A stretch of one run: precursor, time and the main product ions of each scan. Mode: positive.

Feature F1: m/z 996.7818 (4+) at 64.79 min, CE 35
905.376 80
909.595 63
938.633 44
939.310 44
975.816 54
976.525 96
977.990 66
1008.891 41
1068.552 72
1070.461 99
1071.170 78
1082.367 92
1131.848 98
1158.298 100
1207.521 63
1216.115 43
1216.876 37
1217.536 50

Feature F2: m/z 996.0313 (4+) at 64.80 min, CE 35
775.321 32
860.632 36
905.025 25
909.547 69
910.346 29
914.988 28
937.634 36
975.916 22
1070.199 33
1081.474 100
1130.138 28
1131.192 44
1141.755 25
1187.126 30
1188.215 26
1215.476 56
1220.879 23
1266.347 22

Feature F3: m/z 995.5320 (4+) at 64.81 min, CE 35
754.563 20
774.516 20
833.402 29
841.747 32
859.502 32
886.356 66
913.921 33
918.984 27
954.144 30
960.146 28
973.944 19
1116.338 22
1130.926 100
1157.610 34
1215.716 20
1369.314 36
1370.320 26
1449.474 19

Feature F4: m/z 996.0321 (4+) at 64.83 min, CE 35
803.291 30
833.532 28
859.582 51
860.384 30
908.744 27
910.426 31
914.249 42
937.873 28
977.216 26
1070.355 46
1080.982 73
1081.753 100
1082.889 27
1130.422 90
1131.192 92
1215.861 40
1232.827 29
1357.603 28

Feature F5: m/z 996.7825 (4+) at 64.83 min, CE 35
910.035 72
914.807 27
938.264 25
975.825 67
976.467 58
1068.644 29
1069.430 27
1070.422 94
1071.294 72
1081.424 36
1082.249 94
1131.212 100
1157.994 87
1158.678 53
1188.982 26
1215.860 25
1216.731 53
1357.781 25

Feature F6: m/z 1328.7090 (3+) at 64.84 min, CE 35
1357.522 65
1358.259 30
1358.860 23
1371.061 13
1371.890 14
1406.860 24
1407.676 22
1408.475 13
1463.105 30
1463.774 43
1464.550 60
1477.071 14
1477.693 13
1604.712 34
1605.585 100
1606.601 37
1618.991 22
1619.881 13

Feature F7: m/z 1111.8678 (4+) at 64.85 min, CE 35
591.822 4
648.329 32
690.748 3
704.973 25
749.532 5
859.488 6
907.177 5
955.966 7
988.539 4
1012.875 9
1050.102 10
1316.173 5
1363.627 8
1408.796 7
1413.610 6
1470.038 4
1518.241 100
1574.712 5

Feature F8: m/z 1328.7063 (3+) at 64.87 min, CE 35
773.089 12
1038.199 11
1203.422 15
1357.042 28
1358.113 90
1371.635 26
1406.888 26
1407.708 22
1408.444 11
1463.433 67
1464.528 83
1477.037 14
1477.912 21
1605.163 83
1606.010 100
1607.022 11
1618.365 11
1619.348 37

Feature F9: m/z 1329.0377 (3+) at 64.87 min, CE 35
773.105 14
1038.123 13
1120.297 12
1203.419 14
1357.481 38
1358.370 81
1359.276 12
1371.649 17
1407.554 45
1408.454 18
1463.562 47
1464.256 46
1465.095 62
1605.234 66
1605.874 44
1606.509 100
1619.163 13
1620.016 22

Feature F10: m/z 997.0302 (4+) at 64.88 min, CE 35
775.841 9
860.616 9
905.588 8
910.048 17
914.189 11
938.155 9
976.437 100
1038.086 17
1056.164 10
1068.093 9
1069.169 12
1070.927 75
1082.627 24
1118.652 17
1119.785 11
1131.377 30
1216.944 21
1268.691 15

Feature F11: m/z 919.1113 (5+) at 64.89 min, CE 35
704.984 47
735.769 35
761.485 55
867.269 38
867.981 47
876.612 66
890.586 100
938.075 51
939.054 44
947.189 43
961.263 60
962.091 40
979.459 60
1044.399 37
1137.551 48
1138.171 35
1334.852 49
1335.523 43

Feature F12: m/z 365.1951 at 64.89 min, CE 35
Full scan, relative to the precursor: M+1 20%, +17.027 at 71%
112.883 2
184.786 3
203.010 5
225.134 3
235.032 4
254.126 6
273.256 4
277.132 4
291.192 3
291.839 4
298.157 3
306.269 8
307.269 8
319.043 4
329.250 3
347.030 100
348.131 3
350.398 3

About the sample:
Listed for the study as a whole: Petroselinum crispum, blank sample
MS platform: LTQ-FT (Thermo Fisher Scientific)
This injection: organism: Petroselinum crispum; cultivar: Paramount; tissue: shoot; treatment: greenhouse grown, 34S labeled
Title: LC-MS analysis of parsley
